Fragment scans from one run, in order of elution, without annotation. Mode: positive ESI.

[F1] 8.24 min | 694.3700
184.0922/0.713
223.0097/0.562
247.1096/0.425
295.1705/1.000
333.1766/0.713
341.1653/0.452
391.1146/0.466
440.5304/0.548
466.1470/0.438
471.1724/0.438
635.7742/0.438
663.4203/0.521

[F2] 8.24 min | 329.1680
99.0532/0.180
107.0872/0.128
121.0732/0.110
121.1040/0.288
127.1119/0.068
135.0867/0.173
135.1148/0.255
135.1245/0.352
135.1304/0.164
144.0957/0.143
145.1016/0.168
147.0841/0.095
147.1203/0.165
149.0219/0.093
149.0288/0.070
151.0322/0.128
155.0470/0.083
161.0222/0.065
163.1119/0.993
163.1198/0.431
164.1182/0.122
167.0902/0.065
177.1411/0.120
183.1232/0.125
191.1078/1.000
201.1176/0.105
205.1181/0.113
219.1048/0.133
219.1655/0.160
223.1152/0.105
237.1516/0.198
240.1471/0.080
247.1431/0.130
269.2623/0.085
286.2015/0.070
299.3083/0.068

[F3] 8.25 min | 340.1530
69.0346/0.413
81.0683/0.460
99.0828/0.381
99.0911/0.714
105.0664/0.317
107.0537/0.682
111.0508/0.460
123.0805/0.349
129.0667/0.317
135.1199/0.381
155.1492/0.489
160.0490/0.508
165.9933/0.397
168.0416/0.333
170.0118/0.809
171.0795/0.936
175.0722/0.333
185.1354/0.333
207.0849/0.682
210.2134/0.333
212.1509/0.428
225.1578/0.413
235.1326/0.397
238.1806/0.540
248.1861/0.540
249.1399/0.333
253.1470/0.381
257.1909/0.540
271.7547/0.333
282.1282/0.476
297.1783/0.333
299.1969/0.428
300.2059/0.349
324.2255/1.000
325.1575/0.381
326.0990/0.365

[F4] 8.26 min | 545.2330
107.0559/1.000
133.0962/0.654
145.0715/0.538
173.1365/0.615
240.1375/0.359
265.1109/0.462
291.0883/0.359
291.1945/0.436
293.1182/0.551
357.2145/0.526
359.2402/0.628
380.6898/0.385
400.0772/0.397
426.7434/0.397
427.2120/0.513
439.6699/0.679
440.6873/0.513
456.3634/0.679
459.2583/0.500
463.2405/0.564
501.3185/0.474
501.3376/0.359
505.3384/0.500
510.3216/0.564
516.3145/0.564
517.3087/0.359
528.2962/0.564
529.7798/0.615

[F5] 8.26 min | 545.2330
73.0272/0.458
145.1027/0.827
171.0129/0.576
181.0804/0.458
193.1211/0.441
207.0713/0.441
207.1290/0.424
223.1246/0.424
258.1598/0.559
276.2067/0.559
293.1603/0.542
296.1570/0.509
321.6805/0.491
323.1901/0.424
327.1578/0.475
332.0982/0.458
333.7978/0.695
338.7209/0.576
342.0438/0.458
348.1633/0.542
349.1357/0.661
365.3108/0.712
367.1294/0.458
376.2550/0.475
397.2601/0.915
417.2014/0.695
422.1277/0.441
429.1845/0.559
439.1672/0.576
459.1201/1.000
479.2467/0.491
488.1492/0.509
489.2719/0.695
491.3232/0.475
491.7131/0.424
509.3384/0.559

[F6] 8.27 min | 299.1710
117.0692/0.114
129.0696/0.123
131.0850/0.224
133.1003/0.242
145.0978/0.087
155.0878/1.000
157.0944/0.084
157.1101/0.272
159.1203/0.350
169.1041/0.817
171.1183/0.135
173.1350/0.171
183.1201/0.182
184.1111/0.126
185.1043/0.130
195.1179/0.311
197.1344/0.512
211.1106/0.126
211.1456/0.365
211.1629/0.209
212.1561/0.120
213.1236/0.248
216.1859/0.090
221.1288/0.117
228.1830/0.123
231.1167/0.141
239.1847/0.186
242.1102/0.087
253.1956/0.967
253.2045/0.400
254.1890/0.114
254.2047/0.209
256.2094/0.087
257.0034/0.102
257.1604/0.153
294.1285/0.087

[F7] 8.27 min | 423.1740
83.0800/0.353
92.0607/0.412
105.0363/0.721
107.0877/0.441
109.0679/0.382
111.0810/0.529
115.0808/0.368
116.0787/0.485
133.0897/0.353
141.0699/0.750
161.1281/0.382
169.1467/0.397
173.1414/0.632
175.1464/0.456
206.0805/0.353
220.9479/0.368
225.1429/0.529
234.1579/0.677
237.1189/0.485
238.9949/0.427
278.8062/0.559
297.1301/0.353
308.2010/0.691
309.1326/0.441
323.1298/0.353
324.0792/0.809
325.1617/0.368
333.2026/0.368
341.1201/0.353
341.2293/0.794
343.1349/0.559
364.0516/0.632
377.2343/0.456
379.1731/0.427
405.2281/1.000
423.1697/0.794

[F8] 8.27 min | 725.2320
149.0265/0.017
161.1347/0.009
175.1462/0.009
207.0648/0.029
212.2044/0.017
215.0984/0.013
221.9715/0.012
247.1319/0.009
257.1938/0.008
265.1113/0.013
265.1217/0.010
279.0580/0.008
279.2244/0.009
299.1002/0.008
331.1836/0.008
341.8667/0.009
373.1652/0.010
398.1390/0.015
501.3833/0.008
503.3667/0.008
503.6801/0.015
503.9258/0.008
511.1696/0.019
551.1908/0.022
601.2789/0.014
602.9644/0.018
633.8427/0.010
680.8682/0.008
690.3874/0.012
691.4470/0.010
702.3748/0.011
702.8877/0.011
725.2397/1.000

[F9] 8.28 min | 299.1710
99.0283/0.139
107.0852/0.232
109.1046/0.205
115.0757/0.152
117.0838/0.114
119.0838/0.201
128.0536/0.105
128.0616/0.165
131.0827/0.287
133.1061/0.380
135.1182/0.131
155.0826/0.384
155.0937/0.363
156.0967/0.152
159.1170/0.194
159.1270/0.124
169.1120/0.211
171.1261/0.190
176.1048/0.105
181.1117/0.232
183.1172/0.245
185.0955/0.131
187.1485/0.211
195.1215/0.203
197.1337/0.887
211.1477/1.000
213.1309/0.691
214.1392/0.219
227.1059/0.139
238.1345/0.114
253.1968/0.443
258.2307/0.118
270.1323/0.110
271.9622/0.127
281.1886/0.169
282.1192/0.118

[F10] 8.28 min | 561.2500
117.0665/0.333
143.0832/0.345
149.0222/0.878
149.0536/0.356
153.0575/0.311
207.0693/0.767
225.1014/0.345
245.0513/0.400
274.2257/0.400
275.0555/1.000
305.1407/0.311
321.1362/0.367
333.1286/0.300
336.2271/0.289
349.2123/0.522
361.1689/0.400
363.1643/0.411
372.1561/0.356
385.1434/0.311
412.2568/0.311
414.6625/0.500
425.7359/0.311
434.2250/0.591
436.2989/0.322
439.8039/0.289
448.7358/0.367
454.2307/0.322
459.2932/0.289
481.2090/0.300
487.2834/0.289
499.3457/0.456
514.2773/0.311
526.3528/0.345
534.9639/0.544
545.2262/0.300
551.3138/0.667

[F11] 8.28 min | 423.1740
91.0529/0.356
95.0891/0.250
99.0810/0.240
121.0644/0.231
129.0709/0.394
135.1179/0.288
142.0872/0.250
149.0289/0.452
155.0849/0.385
160.0091/0.250
193.1627/0.327
197.1393/0.269
199.1465/0.269
215.0615/0.240
218.9759/0.375
227.1814/0.231
253.0872/0.269
254.1191/0.279
265.1202/0.240
266.2071/0.625
281.1686/0.298
289.1908/0.298
306.1704/0.337
309.0619/0.394
309.0909/0.279
359.2441/0.452
365.2034/0.356
376.2950/0.317
377.2296/1.000
382.1835/0.500
383.0044/0.279
388.2548/0.471
394.1525/0.490
405.1844/0.260
405.2989/0.269
406.2593/0.500

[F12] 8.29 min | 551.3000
89.0602/0.247
89.0689/0.038
103.0578/0.063
105.0706/1.000
106.0746/0.095
106.0826/0.042
121.0662/0.204
131.0877/0.167
133.0873/0.417
139.1088/0.043
165.0886/0.056
166.0960/0.064
197.0965/0.048
207.1429/0.042
225.1183/0.123
225.1349/0.176
226.1323/0.144
232.2031/0.059
235.2157/0.077
260.2216/0.054
267.1725/0.048
269.1151/0.048
269.1492/0.277
269.1647/0.131
270.1568/0.056
331.6546/0.042
365.2402/0.091
381.1680/0.051
403.1736/0.113
423.2733/0.042
462.2224/0.042
462.3409/0.040
485.2665/0.051
506.2169/0.052
511.2680/0.047
523.2516/0.047

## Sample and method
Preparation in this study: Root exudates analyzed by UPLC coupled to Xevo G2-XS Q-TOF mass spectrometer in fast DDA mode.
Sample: run type: pooled QC
Project: CoverCrop RootExudates LCMS/MS DDA
